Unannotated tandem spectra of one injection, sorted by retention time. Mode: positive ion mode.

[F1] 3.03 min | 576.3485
    (110.030 35.42)
    (116.030 15.78)
    (178.105 15.56)
    (183.120 62.65)
    (211.119 75.59)
    (223.132 100.00)
    (229.132 45.26)
    (251.130 78.76)
    (326.194 36.60)
    (576.349 18.55)

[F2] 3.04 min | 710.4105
    (215.114 100.00)
    (272.142 58.54)
    (280.148 41.94)
    (326.157 41.04)
    (385.235 28.83)
    (393.240 33.67)
    (439.248 35.74)
    (478.261 31.13)
    (496.273 31.30)
    (710.411 81.59)

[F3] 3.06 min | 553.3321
    (70.014 4.69)
    (155.085 4.26)
    (183.084 3.83)
    (195.085 3.68)
    (200.113 25.98)
    (228.111 7.07)
    (229.132 76.61)
    (230.135 8.91)
    (326.194 100.00)
    (327.197 17.66)

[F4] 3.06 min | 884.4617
    (229.077 15.80)
    (284.107 9.79)
    (397.201 10.34)
    (472.234 9.76)
    (516.282 29.88)
    (597.271 17.07)
    (643.329 15.15)
    (710.358 33.94)
    (711.361 12.41)
    (884.461 100.00)

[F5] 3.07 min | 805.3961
    (231.094 8.47)
    (323.157 6.38)
    (331.147 15.58)
    (428.207 100.00)
    (429.210 21.40)
    (430.217 5.56)
    (527.279 29.03)
    (528.282 8.04)
    (575.281 11.11)
    (805.396 12.19)

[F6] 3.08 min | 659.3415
    (120.041 12.13)
    (141.067 20.34)
    (169.066 35.99)
    (199.081 15.89)
    (227.080 35.74)
    (229.095 11.70)
    (344.170 100.00)
    (345.173 17.61)
    (491.246 13.65)
    (659.342 31.91)

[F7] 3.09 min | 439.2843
    (70.014 19.97)
    (86.049 15.50)
    (116.030 21.53)
    (183.121 100.00)
    (184.124 10.78)
    (211.119 90.62)
    (212.123 10.56)
    (229.132 22.97)
    (324.214 12.15)
    (326.194 11.50)

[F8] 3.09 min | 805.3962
    (231.093 8.44)
    (323.158 6.59)
    (331.148 14.88)
    (428.207 100.00)
    (429.210 22.02)
    (430.216 5.96)
    (527.280 34.67)
    (528.282 9.67)
    (575.282 11.10)
    (805.399 11.69)

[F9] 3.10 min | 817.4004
    (129.065 17.32)
    (259.073 19.43)
    (581.329 15.14)
    (629.243 59.77)
    (630.245 16.96)
    (680.400 19.18)
    (727.223 100.00)
    (728.225 30.05)
    (808.498 21.14)
    (817.398 22.56)

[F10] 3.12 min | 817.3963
    (129.065 18.37)
    (259.073 15.65)
    (581.329 15.42)
    (629.243 59.18)
    (630.245 17.13)
    (680.401 18.55)
    (727.222 100.00)
    (728.225 32.13)
    (808.499 20.70)
    (817.400 19.03)

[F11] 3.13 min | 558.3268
    (70.014 6.73)
    (126.017 4.71)
    (171.119 7.81)
    (195.086 4.62)
    (199.117 4.91)
    (263.120 90.19)
    (264.123 14.61)
    (360.181 100.00)
    (361.184 22.80)
    (362.186 2.54)

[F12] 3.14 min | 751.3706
    (166.055 24.98)
    (197.102 28.98)
    (233.106 32.57)
    (261.104 58.84)
    (263.120 88.57)
    (326.157 58.84)
    (360.181 31.96)
    (489.230 100.00)
    (490.234 28.81)
    (751.371 88.96)

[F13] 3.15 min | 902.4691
    (212.078 30.00)
    (229.132 61.23)
    (350.123 25.05)
    (435.217 13.78)
    (440.244 100.00)
    (441.247 23.82)
    (463.214 11.35)
    (527.280 13.43)
    (674.318 12.21)
    (902.470 33.81)

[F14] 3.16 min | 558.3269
    (70.014 7.70)
    (126.017 4.85)
    (171.119 8.41)
    (195.086 4.31)
    (199.118 5.54)
    (229.132 2.99)
    (263.120 96.58)
    (264.123 15.43)
    (360.181 100.00)
    (361.184 21.46)

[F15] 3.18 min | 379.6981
    (70.014 36.87)
    (143.083 29.52)
    (171.083 23.62)
    (199.082 32.50)
    (217.109 100.00)
    (227.080 38.89)
    (229.096 24.60)
    (245.107 54.93)
    (268.147 32.69)
    (344.170 29.74)

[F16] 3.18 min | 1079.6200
    (308.182 15.87)
    (344.170 16.21)
    (588.303 12.96)
    (638.351 31.05)
    (758.415 13.65)
    (852.489 100.00)
    (853.491 47.61)
    (865.487 22.58)
    (866.484 17.00)
    (1079.620 60.30)

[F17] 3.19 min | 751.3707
    (215.115 100.00)
    (233.107 30.57)
    (261.104 52.44)
    (263.119 77.44)
    (326.158 49.22)
    (340.149 35.99)
    (344.170 37.89)
    (489.230 91.89)
    (748.345 30.49)
    (751.369 80.81)

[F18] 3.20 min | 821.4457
    (169.103 41.53)
    (215.115 88.04)
    (272.142 42.19)
    (338.122 39.53)
    (385.235 35.01)
    (409.200 48.19)
    (437.197 100.00)
    (550.286 44.43)
    (581.365 25.93)
    (607.309 30.96)

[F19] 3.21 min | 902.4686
    (212.078 22.24)
    (229.132 47.53)
    (350.122 20.06)
    (435.218 9.27)
    (440.244 63.09)
    (441.245 15.75)
    (527.279 100.00)
    (528.282 24.06)
    (674.351 14.81)
    (902.468 18.47)

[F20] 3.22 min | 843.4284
    (169.103 2.82)
    (215.115 6.10)
    (272.142 2.48)
    (344.169 8.68)
    (437.196 4.38)
    (438.199 3.65)
    (588.303 4.22)
    (603.346 4.20)
    (744.360 3.57)
    (843.428 100.00)

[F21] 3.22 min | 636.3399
    (116.031 11.18)
    (120.042 15.21)
    (136.040 11.24)
    (233.106 100.00)
    (233.142 19.49)
    (234.110 15.97)
    (261.104 73.78)
    (261.140 19.46)
    (279.116 21.66)
    (376.177 41.06)

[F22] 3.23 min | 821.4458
    (169.103 43.19)
    (215.115 91.65)
    (272.142 43.46)
    (338.122 40.70)
    (385.235 37.65)
    (409.200 49.73)
    (437.197 100.00)
    (550.286 44.41)
    (581.366 25.61)
    (607.309 30.64)

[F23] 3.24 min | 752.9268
    (215.115 100.00)
    (226.096 14.88)
    (316.171 15.42)
    (340.149 28.08)
    (344.170 63.92)
    (453.240 30.64)
    (588.303 30.93)
    (638.352 26.25)
    (653.364 42.50)
    (654.366 16.55)

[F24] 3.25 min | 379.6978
    (70.014 38.84)
    (120.041 26.20)
    (143.083 25.56)
    (199.082 36.57)
    (217.109 100.00)
    (227.080 43.33)
    (229.096 27.73)
    (245.107 47.92)
    (268.148 26.73)
    (344.171 24.37)

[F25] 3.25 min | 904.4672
    (229.131 5.77)
    (231.093 6.06)
    (323.157 5.56)
    (428.206 5.71)
    (430.223 7.97)
    (527.280 100.00)
    (528.283 27.39)
    (674.353 14.78)
    (675.357 5.49)
    (904.467 17.57)

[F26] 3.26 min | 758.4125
    (215.115 9.22)
    (217.109 18.26)
    (227.080 25.27)
    (245.107 13.32)
    (268.147 11.40)
    (344.170 100.00)
    (345.173 18.96)
    (588.303 33.33)
    (589.305 11.32)
    (758.414 8.56)

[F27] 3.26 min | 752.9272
    (215.115 100.00)
    (226.096 14.75)
    (316.172 15.23)
    (340.149 22.47)
    (344.169 28.78)
    (453.240 29.39)
    (588.304 13.51)
    (638.352 23.44)
    (653.364 34.59)
    (654.366 14.59)

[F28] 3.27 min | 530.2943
    (70.014 9.12)
    (120.041 8.67)
    (127.049 31.69)
    (155.048 45.58)
    (156.052 4.58)
    (229.132 100.00)
    (230.135 11.80)
    (284.121 6.70)
    (302.134 5.02)
    (376.212 4.32)

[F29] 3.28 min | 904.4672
    (229.132 13.45)
    (231.094 7.37)
    (323.158 7.33)
    (428.207 10.87)
    (430.222 9.76)
    (440.243 10.03)
    (527.280 100.00)
    (528.282 28.93)
    (674.352 12.79)
    (904.468 17.53)

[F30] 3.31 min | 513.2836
    (70.014 9.76)
    (120.041 11.29)
    (171.119 29.42)
    (217.109 9.67)
    (245.093 100.00)
    (246.096 12.68)
    (342.170 24.05)
    (427.263 11.44)
    (455.259 30.98)
    (472.287 12.72)

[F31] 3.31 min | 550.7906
    (136.039 19.58)
    (183.120 11.32)
    (213.062 12.49)
    (215.115 15.81)
    (217.110 11.18)
    (230.091 100.00)
    (231.094 12.56)
    (235.122 16.72)
    (337.211 32.18)
    (365.208 23.93)

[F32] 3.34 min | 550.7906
    (136.039 17.20)
    (155.049 13.22)
    (183.121 15.71)
    (215.115 39.04)
    (226.131 14.40)
    (230.091 100.00)
    (231.093 13.18)
    (235.122 15.98)
    (337.210 37.79)
    (365.206 24.56)

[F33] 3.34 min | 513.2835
    (70.014 14.67)
    (116.030 12.19)
    (171.119 30.35)
    (199.117 13.66)
    (217.110 13.88)
    (245.093 100.00)
    (246.095 11.96)
    (342.168 25.81)
    (455.260 29.20)
    (472.288 11.49)

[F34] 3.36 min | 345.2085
    (70.014 27.05)
    (86.049 9.68)
    (110.030 100.00)
    (178.105 29.98)
    (183.121 11.61)
    (223.132 93.07)
    (224.135 10.80)
    (229.132 37.77)
    (251.130 83.94)
    (252.133 12.19)

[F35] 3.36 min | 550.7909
    (70.014 19.79)
    (136.039 24.89)
    (183.120 21.73)
    (215.115 79.79)
    (217.109 16.00)
    (226.131 29.37)
    (230.091 100.00)
    (235.122 19.25)
    (337.212 32.69)
    (365.206 27.00)

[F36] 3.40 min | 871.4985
    (217.110 13.21)
    (227.080 13.51)
    (245.106 11.41)
    (344.169 100.00)
    (345.172 17.57)
    (528.317 9.13)
    (588.302 48.93)
    (589.305 17.68)
    (659.343 16.06)
    (871.501 18.42)

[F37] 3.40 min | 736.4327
    (116.030 6.92)
    (213.099 100.00)
    (213.134 8.67)
    (214.102 10.60)
    (217.110 16.54)
    (244.109 9.34)
    (245.107 29.20)
    (360.181 40.50)
    (361.183 8.37)
    (523.253 12.18)

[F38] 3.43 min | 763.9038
    (147.042 12.26)
    (217.110 6.27)
    (229.132 9.07)
    (244.108 100.00)
    (245.110 16.93)
    (337.210 6.95)
    (360.181 5.25)
    (365.208 9.94)
    (609.340 4.66)
    (656.327 12.11)

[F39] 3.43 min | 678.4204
    (147.043 8.89)
    (169.103 13.12)
    (211.156 30.13)
    (239.154 53.71)
    (240.158 8.53)
    (244.108 100.00)
    (245.109 15.69)
    (336.215 23.39)
    (435.292 11.21)
    (440.243 13.75)

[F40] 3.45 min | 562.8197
    (171.119 81.45)
    (199.081 50.24)
    (199.118 38.50)
    (227.080 68.60)
    (229.096 26.34)
    (245.103 30.69)
    (342.169 47.78)
    (344.169 100.00)
    (455.259 68.21)
    (472.286 32.84)

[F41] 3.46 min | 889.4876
    (229.132 21.80)
    (245.107 10.16)
    (263.120 8.41)
    (286.159 9.74)
    (360.181 8.61)
    (383.219 100.00)
    (384.222 20.57)
    (627.351 39.23)
    (628.354 14.47)
    (889.488 23.05)

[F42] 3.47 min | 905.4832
    (217.110 11.88)
    (227.079 17.33)
    (245.106 13.12)
    (344.169 100.00)
    (345.173 16.77)
    (562.301 11.79)
    (588.302 58.25)
    (589.306 18.85)
    (659.343 17.86)
    (905.483 21.91)

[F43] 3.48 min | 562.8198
    (171.119 76.46)
    (199.081 48.34)
    (199.118 39.50)
    (227.079 68.70)
    (230.091 57.08)
    (245.102 33.13)
    (342.169 44.73)
    (344.169 100.00)
    (455.259 64.89)
    (472.286 29.39)

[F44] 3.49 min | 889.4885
    (217.109 8.94)
    (229.132 24.49)
    (245.107 11.42)
    (263.120 9.13)
    (286.159 11.46)
    (383.219 100.00)
    (384.222 21.89)
    (627.351 38.28)
    (628.353 14.58)
    (889.490 21.92)

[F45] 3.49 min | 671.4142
    (120.041 5.04)
    (217.109 7.41)
    (245.107 9.39)
    (279.153 6.79)
    (360.180 5.70)
    (376.212 18.92)
    (377.217 5.33)
    (473.271 100.00)
    (474.274 29.64)
    (475.276 4.69)

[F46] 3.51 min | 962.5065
    (227.080 23.90)
    (326.157 57.37)
    (471.220 20.37)
    (548.270 100.00)
    (549.273 31.40)
    (570.290 25.73)
    (740.401 24.58)
    (792.397 79.88)
    (793.400 36.74)
    (962.507 60.40)

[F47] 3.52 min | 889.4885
    (217.108 9.15)
    (229.132 26.29)
    (245.107 9.18)
    (286.159 10.66)
    (360.181 9.52)
    (383.219 100.00)
    (384.222 22.80)
    (627.352 34.42)
    (628.352 14.25)
    (889.490 18.79)

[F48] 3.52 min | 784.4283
    (197.101 49.93)
    (217.109 18.87)
    (227.080 20.00)
    (245.101 17.77)
    (294.165 28.15)
    (344.169 100.00)
    (345.173 15.91)
    (441.243 15.80)
    (588.303 42.60)
    (589.306 12.49)

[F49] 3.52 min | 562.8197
    (171.118 53.71)
    (199.081 41.06)
    (199.118 34.72)
    (227.080 62.01)
    (229.131 38.18)
    (230.091 100.00)
    (261.140 45.78)
    (342.168 42.02)
    (344.169 80.76)
    (455.258 43.16)

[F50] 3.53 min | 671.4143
    (120.041 5.29)
    (217.109 8.06)
    (245.105 10.03)
    (279.152 8.42)
    (342.169 5.53)
    (360.181 6.75)
    (376.213 22.81)
    (473.271 100.00)
    (474.274 26.76)
    (475.279 4.96)

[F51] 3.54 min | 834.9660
    (136.040 34.30)
    (181.068 25.49)
    (229.132 75.15)
    (245.092 100.00)
    (292.113 67.43)
    (421.165 52.64)
    (527.280 41.50)
    (624.878 25.85)
    (827.440 36.62)
    (834.964 35.08)

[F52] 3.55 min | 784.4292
    (197.102 42.46)
    (217.109 18.79)
    (227.080 18.43)
    (244.108 18.33)
    (245.104 20.50)
    (294.165 20.68)
    (344.170 100.00)
    (345.173 15.73)
    (441.244 15.16)
    (588.304 36.57)

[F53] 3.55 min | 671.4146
    (120.042 5.94)
    (217.110 5.60)
    (229.132 5.46)
    (244.109 11.24)
    (245.107 10.69)
    (279.152 5.40)
    (360.181 6.57)
    (376.214 19.81)
    (473.271 100.00)
    (474.275 27.59)

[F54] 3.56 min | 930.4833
    (229.122 6.81)
    (257.112 10.25)
    (323.158 7.33)
    (404.191 11.63)
    (430.224 5.97)
    (527.280 100.00)
    (528.282 29.79)
    (529.283 5.71)
    (674.354 8.95)
    (930.487 7.54)

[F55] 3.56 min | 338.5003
    (70.014 21.95)
    (84.033 27.71)
    (110.030 100.00)
    (120.042 23.73)
    (129.064 32.52)
    (147.079 34.33)
    (217.110 28.10)
    (226.106 20.78)
    (244.145 84.67)
    (266.143 23.91)

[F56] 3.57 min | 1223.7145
    (455.259 13.77)
    (583.323 48.54)
    (584.326 14.60)
    (752.474 16.43)
    (880.536 64.45)
    (881.538 29.86)
    (926.505 100.00)
    (927.508 48.49)
    (928.512 15.43)
    (1223.714 76.71)

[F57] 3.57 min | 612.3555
    (171.118 53.61)
    (199.081 24.96)
    (199.118 100.00)
    (227.079 44.73)
    (298.196 19.92)
    (342.168 19.47)
    (344.170 98.83)
    (455.259 26.10)
    (583.323 59.81)
    (584.326 22.50)

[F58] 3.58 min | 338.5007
    (70.013 21.70)
    (110.030 100.00)
    (120.041 17.43)
    (129.064 29.35)
    (130.048 16.98)
    (147.079 28.66)
    (226.106 12.98)
    (244.145 79.10)
    (266.141 23.27)
    (313.172 12.26)

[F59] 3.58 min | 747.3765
    (70.014 20.67)
    (116.030 14.62)
    (213.098 41.60)
    (229.132 22.46)
    (233.107 100.00)
    (234.109 17.20)
    (261.104 69.78)
    (372.181 13.79)
    (376.177 46.29)
    (469.240 20.35)

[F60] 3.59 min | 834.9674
    (227.079 20.73)
    (230.090 25.42)
    (245.092 20.15)
    (331.147 20.86)
    (344.169 100.00)
    (345.173 17.50)
    (583.323 30.64)
    (707.415 21.84)
    (725.423 58.01)
    (726.428 23.03)

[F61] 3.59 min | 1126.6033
    (365.208 27.76)
    (583.323 19.90)
    (594.325 100.00)
    (595.327 27.22)
    (781.467 20.47)
    (838.453 22.74)
    (926.508 53.47)
    (927.509 29.25)
    (1124.646 28.32)
    (1126.610 16.42)

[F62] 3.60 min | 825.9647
    (227.079 24.07)
    (230.091 15.22)
    (331.148 15.14)
    (344.169 100.00)
    (345.172 18.97)
    (583.322 36.38)
    (626.352 18.25)
    (707.413 17.32)
    (725.422 53.37)
    (726.426 17.65)

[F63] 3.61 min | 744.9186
    (169.103 47.46)
    (197.102 12.68)
    (229.132 100.00)
    (230.135 12.59)
    (338.122 41.16)
    (409.199 40.55)
    (437.197 63.77)
    (438.201 15.19)
    (550.285 19.32)
    (624.878 12.40)

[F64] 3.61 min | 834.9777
    (227.080 19.03)
    (230.091 23.49)
    (331.147 18.80)
    (344.169 100.00)
    (345.173 14.93)
    (583.323 27.05)
    (626.351 18.85)
    (707.412 17.75)
    (725.423 54.98)
    (726.425 19.47)

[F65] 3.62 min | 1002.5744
    (229.131 29.81)
    (245.106 8.89)
    (360.180 9.41)
    (383.219 100.00)
    (384.223 17.10)
    (620.347 10.32)
    (627.350 45.02)
    (628.351 20.54)
    (790.418 18.24)
    (1002.571 30.32)

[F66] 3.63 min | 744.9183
    (169.103 58.59)
    (197.101 13.96)
    (229.132 100.00)
    (230.135 12.05)
    (338.122 43.75)
    (409.200 41.28)
    (410.203 11.14)
    (437.196 66.31)
    (438.199 17.65)
    (550.285 20.21)

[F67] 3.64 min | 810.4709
    (200.113 3.04)
    (228.112 2.60)
    (263.120 20.29)
    (264.122 3.30)
    (308.182 1.91)
    (360.180 100.00)
    (361.184 21.11)
    (362.186 3.10)
    (459.254 4.06)
    (638.350 4.78)

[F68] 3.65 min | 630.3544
    (70.014 6.19)
    (110.030 5.34)
    (187.080 27.59)
    (188.081 3.09)
    (215.077 7.75)
    (229.132 100.00)
    (230.135 11.99)
    (251.129 4.49)
    (344.131 2.84)
    (608.308 4.13)

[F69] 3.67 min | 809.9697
    (195.086 2.56)
    (200.115 4.07)
    (228.111 3.15)
    (263.120 19.91)
    (264.122 3.42)
    (360.180 100.00)
    (361.184 23.66)
    (362.185 3.21)
    (459.254 3.44)
    (638.351 4.43)

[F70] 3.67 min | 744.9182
    (169.103 37.35)
    (197.102 14.59)
    (229.132 100.00)
    (230.135 11.51)
    (338.122 41.72)
    (409.199 40.21)
    (410.203 10.13)
    (437.197 65.92)
    (438.201 15.62)
    (550.285 16.91)

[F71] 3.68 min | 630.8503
    (70.014 7.57)
    (110.030 5.61)
    (173.099 7.35)
    (187.080 31.32)
    (215.078 8.17)
    (229.132 100.00)
    (230.135 14.82)
    (245.092 22.51)
    (453.239 5.48)
    (583.321 6.71)

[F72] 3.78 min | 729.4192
    (200.113 64.65)
    (227.081 36.28)
    (228.111 23.16)
    (342.169 17.72)
    (344.170 100.00)
    (345.173 19.86)
    (455.260 21.77)
    (583.325 56.93)
    (584.326 23.43)
    (638.352 19.30)

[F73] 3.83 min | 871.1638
    (227.081 15.19)
    (342.170 10.13)
    (344.169 62.40)
    (453.239 10.56)
    (455.259 9.80)
    (473.271 100.00)
    (474.274 34.72)
    (583.325 17.46)
    (638.352 10.38)
    (653.365 17.25)

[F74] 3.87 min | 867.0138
    (197.099 3.82)
    (342.164 6.41)
    (344.169 12.10)
    (376.211 9.53)
    (473.271 100.00)
    (474.275 27.71)
    (475.276 6.17)
    (572.344 4.45)
    (583.324 6.19)
    (653.362 3.80)

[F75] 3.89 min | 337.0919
    (70.015 23.58)
    (84.034 17.05)
    (110.030 100.00)
    (129.066 21.35)
    (130.050 15.59)
    (147.083 10.22)
    (226.131 11.60)
    (244.144 37.72)
    (292.971 14.98)
    (337.093 45.02)

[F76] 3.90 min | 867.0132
    (227.081 7.15)
    (229.130 8.41)
    (342.170 14.61)
    (344.171 14.14)
    (376.211 12.41)
    (473.271 100.00)
    (474.275 28.37)
    (583.328 6.84)
    (638.354 9.39)
    (865.487 6.71)

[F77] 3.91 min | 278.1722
    (91.009 50.88)
    (105.027 57.86)
    (117.030 63.33)
    (155.053 41.14)
    (179.055 37.99)
    (191.058 100.00)
    (205.075 60.30)
    (218.085 68.80)
    (233.110 94.53)
    (278.172 40.99)

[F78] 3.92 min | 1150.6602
    (342.169 15.67)
    (344.170 19.87)
    (455.259 37.89)
    (583.323 100.00)
    (584.324 32.50)
    (807.483 37.55)
    (808.486 20.92)
    (926.506 99.12)
    (927.509 52.98)
    (1150.664 25.83)

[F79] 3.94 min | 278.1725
    (91.009 50.68)
    (105.027 55.32)
    (117.030 71.97)
    (155.053 41.82)
    (179.056 38.96)
    (191.058 100.00)
    (205.075 54.30)
    (218.085 66.21)
    (233.110 83.40)
    (278.173 43.33)

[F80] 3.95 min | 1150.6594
    (342.168 13.18)
    (344.170 31.54)
    (455.263 19.23)
    (583.323 100.00)
    (584.329 38.84)
    (807.485 30.57)
    (808.487 15.39)
    (926.506 79.49)
    (927.509 47.44)
    (1150.664 18.74)

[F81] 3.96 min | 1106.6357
    (227.079 11.32)
    (344.169 100.00)
    (345.172 39.60)
    (472.234 10.14)
    (537.305 9.69)
    (583.326 25.29)
    (638.349 18.29)
    (926.510 29.15)
    (927.520 24.38)
    (1033.621 9.78)

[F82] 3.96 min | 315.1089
    (76.988 4.69)
    (95.040 4.91)
    (104.991 30.25)
    (110.031 18.30)
    (149.026 100.00)
    (150.030 14.62)
    (152.972 5.25)
    (156.045 11.55)
    (233.096 5.13)
    (256.253 4.69)

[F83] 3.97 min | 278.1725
    (91.009 56.93)
    (105.027 68.85)
    (117.030 70.21)
    (155.053 35.64)
    (179.056 39.01)
    (191.058 100.00)
    (205.075 65.19)
    (218.085 72.66)
    (233.110 92.14)
    (278.173 37.16)

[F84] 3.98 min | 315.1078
    (104.990 30.05)
    (110.029 12.16)
    (116.947 10.00)
    (134.960 7.66)
    (149.025 100.00)
    (150.024 7.25)
    (156.043 8.13)
    (235.095 8.01)
    (274.955 4.85)
    (279.214 5.32)

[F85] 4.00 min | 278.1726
    (91.009 40.77)
    (105.027 58.40)
    (117.030 64.36)
    (155.052 37.40)
    (178.048 31.54)
    (191.058 100.00)
    (205.075 50.83)
    (218.085 69.34)
    (233.110 81.30)
    (278.174 32.86)

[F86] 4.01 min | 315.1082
    (98.931 9.47)
    (104.990 28.74)
    (105.994 8.09)
    (110.029 19.01)
    (116.946 9.17)
    (149.026 100.00)
    (150.031 12.49)
    (156.049 8.39)
    (169.057 4.28)
    (212.984 6.22)

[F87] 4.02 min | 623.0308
    (393.961 17.55)
    (413.966 9.13)
    (415.966 10.16)
    (455.979 12.66)
    (475.987 13.44)
    (477.983 30.39)
    (540.004 82.55)
    (541.008 13.33)
    (558.016 29.33)
    (623.032 100.00)

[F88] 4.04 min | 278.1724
    (91.009 50.68)
    (105.027 60.45)
    (117.030 76.22)
    (155.052 43.55)
    (179.056 42.21)
    (191.057 100.00)
    (205.075 50.98)
    (218.085 71.97)
    (233.110 86.23)
    (278.173 47.58)

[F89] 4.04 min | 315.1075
    (104.992 39.09)
    (105.994 8.72)
    (110.030 15.00)
    (116.946 8.87)
    (149.025 100.00)
    (150.027 11.90)
    (156.044 8.94)
    (158.086 10.13)
    (194.972 9.98)
    (235.096 11.16)

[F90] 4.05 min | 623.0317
    (331.940 8.47)
    (393.962 8.55)
    (413.967 7.76)
    (455.980 9.35)
    (475.988 13.16)
    (477.983 22.26)
    (540.004 69.30)
    (541.005 8.58)
    (558.011 24.06)
    (623.031 100.00)

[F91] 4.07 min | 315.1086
    (98.930 11.80)
    (104.992 41.97)
    (105.996 7.39)
    (110.030 14.98)
    (116.947 12.77)
    (149.025 100.00)
    (150.027 13.60)
    (156.046 13.60)
    (194.971 8.83)
    (253.107 5.94)

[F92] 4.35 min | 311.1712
    (110.031 4.58)
    (111.004 14.43)
    (153.022 21.46)
    (163.080 6.22)
    (181.094 10.61)
    (191.080 16.11)
    (209.092 100.00)
    (210.095 14.38)
    (219.077 3.77)
    (237.092 17.29)

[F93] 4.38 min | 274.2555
    (88.027 3.75)
    (95.043 3.63)
    (98.931 5.66)
    (106.044 8.31)
    (177.137 3.34)
    (179.113 3.30)
    (191.154 4.44)
    (256.245 16.37)
    (257.246 3.34)
    (274.256 100.00)

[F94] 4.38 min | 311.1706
    (97.061 5.36)
    (107.042 8.12)
    (110.029 5.19)
    (111.001 15.59)
    (123.006 5.36)
    (153.022 12.72)
    (191.080 6.82)
    (209.092 100.00)
    (210.094 15.70)
    (237.091 22.02)

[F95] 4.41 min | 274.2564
    (88.030 9.25)
    (98.932 7.46)
    (106.044 5.79)
    (152.969 4.00)
    (256.240 14.71)
    (257.244 6.38)
    (274.256 100.00)

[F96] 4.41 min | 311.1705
    (109.060 7.37)
    (125.022 8.80)
    (135.006 11.05)
    (153.020 24.89)
    (156.045 8.27)
    (191.080 14.44)
    (209.092 100.00)
    (210.094 23.84)
    (237.090 28.71)
    (238.092 8.95)

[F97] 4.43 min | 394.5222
    (292.186 1.69)
    (293.169 3.43)
    (302.170 2.30)
    (376.250 100.00)
    (377.253 25.39)
    (378.255 3.55)

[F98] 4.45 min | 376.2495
    (208.119 4.23)
    (209.104 15.92)
    (218.105 4.79)
    (275.157 9.25)
    (292.184 29.00)
    (293.171 14.81)
    (302.171 26.88)
    (303.173 6.79)
    (358.237 4.29)
    (376.250 100.00)

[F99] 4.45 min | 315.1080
    (81.021 12.85)
    (95.041 31.96)
    (98.932 12.46)
    (104.990 40.33)
    (109.061 19.17)
    (149.026 100.00)
    (156.044 9.58)
    (161.099 9.50)
    (245.205 8.23)
    (268.076 8.87)

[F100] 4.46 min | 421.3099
    (209.104 3.51)
    (292.186 7.95)
    (293.172 4.34)
    (302.171 12.65)
    (303.173 2.41)
    (376.249 100.00)
    (377.252 19.34)
    (378.256 2.89)
    (394.261 11.63)
    (395.264 4.30)

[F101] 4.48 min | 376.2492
    (208.120 8.42)
    (209.103 16.35)
    (210.107 3.62)
    (218.105 5.82)
    (275.157 9.42)
    (292.185 31.25)
    (293.171 15.27)
    (302.171 34.45)
    (303.176 5.56)
    (376.249 100.00)

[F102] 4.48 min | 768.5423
    (376.248 100.00)
    (377.251 21.96)
    (378.255 3.22)
    (393.277 6.93)
    (394.262 9.43)
    (395.264 2.98)
    (398.233 12.66)
    (399.240 1.46)
    (576.509 1.00)

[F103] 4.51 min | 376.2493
    (125.032 4.07)
    (209.104 16.17)
    (218.105 5.09)
    (275.157 8.03)
    (292.186 24.19)
    (293.171 13.34)
    (294.174 5.00)
    (302.171 24.48)
    (303.173 7.57)
    (376.249 100.00)

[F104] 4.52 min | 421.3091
    (292.183 5.54)
    (293.177 6.87)
    (302.170 7.38)
    (338.259 3.57)
    (358.243 2.89)
    (376.250 100.00)
    (377.253 23.62)
    (378.259 2.82)
    (394.260 11.43)
    (395.265 2.29)

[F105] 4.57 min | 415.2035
    (83.040 3.53)
    (107.043 6.92)
    (117.030 3.96)
    (119.046 100.00)
    (120.050 10.74)
    (133.026 5.39)
    (135.044 19.95)
    (136.043 3.63)
    (337.086 4.01)
    (354.218 6.11)

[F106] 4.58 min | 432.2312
    (91.007 3.75)
    (107.044 31.62)
    (108.045 4.38)
    (111.000 3.71)
    (119.046 100.00)
    (120.049 9.06)
    (129.017 5.97)
    (135.044 68.41)
    (136.048 8.19)
    (159.084 3.48)

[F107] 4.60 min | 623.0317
    (393.959 12.37)
    (413.968 7.67)
    (415.961 10.68)
    (455.980 12.89)
    (475.985 17.28)
    (477.983 29.19)
    (540.002 81.00)
    (541.008 8.97)
    (558.013 28.23)
    (623.033 100.00)

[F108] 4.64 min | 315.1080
    (86.996 8.22)
    (104.991 38.23)
    (110.033 9.91)
    (121.065 5.06)
    (147.081 5.94)
    (149.025 100.00)
    (150.030 7.34)
    (151.075 8.58)
    (156.047 7.04)
    (256.241 24.28)

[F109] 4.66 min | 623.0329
    (393.962 17.67)
    (413.972 10.53)
    (415.963 13.27)
    (455.980 14.59)
    (475.989 21.14)
    (477.983 42.55)
    (540.003 84.48)
    (541.006 13.02)
    (558.015 33.42)
    (623.032 100.00)

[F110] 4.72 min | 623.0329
    (393.960 13.76)
    (413.966 10.94)
    (415.965 10.41)
    (455.980 12.85)
    (475.990 17.56)
    (477.985 32.40)
    (540.002 75.07)
    (541.006 10.89)
    (558.013 25.07)
    (623.033 100.00)

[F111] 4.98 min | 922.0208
    (160.989 8.45)
    (337.093 7.22)
    (348.994 18.54)
    (575.498 10.17)
    (576.508 8.45)
    (789.984 5.41)
    (922.019 100.00)

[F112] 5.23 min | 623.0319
    (393.960 13.89)
    (413.965 8.85)
    (415.964 9.54)
    (455.978 12.27)
    (475.990 16.90)
    (477.985 29.14)
    (540.003 71.34)
    (541.006 9.72)
    (558.015 28.58)
    (623.032 100.00)

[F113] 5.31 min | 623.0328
    (331.938 9.34)
    (393.960 19.38)
    (413.970 8.57)
    (455.982 15.35)
    (475.988 14.81)
    (477.985 26.74)
    (540.003 84.52)
    (541.004 9.21)
    (558.012 24.37)
    (623.032 100.00)

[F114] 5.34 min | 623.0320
    (331.941 9.81)
    (393.961 15.23)
    (413.968 14.68)
    (415.967 12.64)
    (455.982 19.81)
    (475.987 24.79)
    (477.983 32.64)
    (540.002 93.88)
    (558.016 28.82)
    (623.031 100.00)

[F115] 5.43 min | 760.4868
    (167.948 6.41)
    (185.962 8.86)
    (194.976 38.23)
    (228.962 15.34)
    (413.195 7.03)
    (479.238 6.87)
    (563.500 7.64)
    (575.501 30.47)
    (576.506 9.47)
    (760.492 100.00)

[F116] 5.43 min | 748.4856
    (228.962 7.37)
    (315.213 6.67)
    (478.223 6.15)
    (561.485 15.45)
    (563.503 11.32)
    (575.503 42.82)
    (576.508 9.96)
    (589.513 7.57)
    (604.531 12.68)
    (748.489 100.00)

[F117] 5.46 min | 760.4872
    (167.949 7.62)
    (185.960 6.59)
    (194.974 52.88)
    (299.179 6.74)
    (413.199 7.47)
    (478.227 8.86)
    (575.504 22.71)
    (589.520 9.16)
    (621.508 7.10)
    (760.486 100.00)

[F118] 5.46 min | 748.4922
    (95.041 13.98)
    (120.926 13.38)
    (163.976 13.55)
    (167.949 13.22)
    (561.482 20.37)
    (563.504 14.22)
    (575.502 43.36)
    (589.514 10.86)
    (604.539 12.12)
    (748.487 100.00)

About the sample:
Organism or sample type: Paenibacillus peoriae
MS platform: impact HD
Preparation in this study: Culture extracts by C18 SPE, resuspended in 80% methanol with amitriptyline standard; UltiMate 3000 UPLC, Kinetex C18 column (50x2.1 mm), Maxis Q-TOF, ESI positive, 5-100% acetonitrile gradient.
Extract: water
Strain: DSM 8320
Setting: growth temperature 30 C
Medium: DSMZ medium 535
Data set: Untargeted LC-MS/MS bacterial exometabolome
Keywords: Natural products
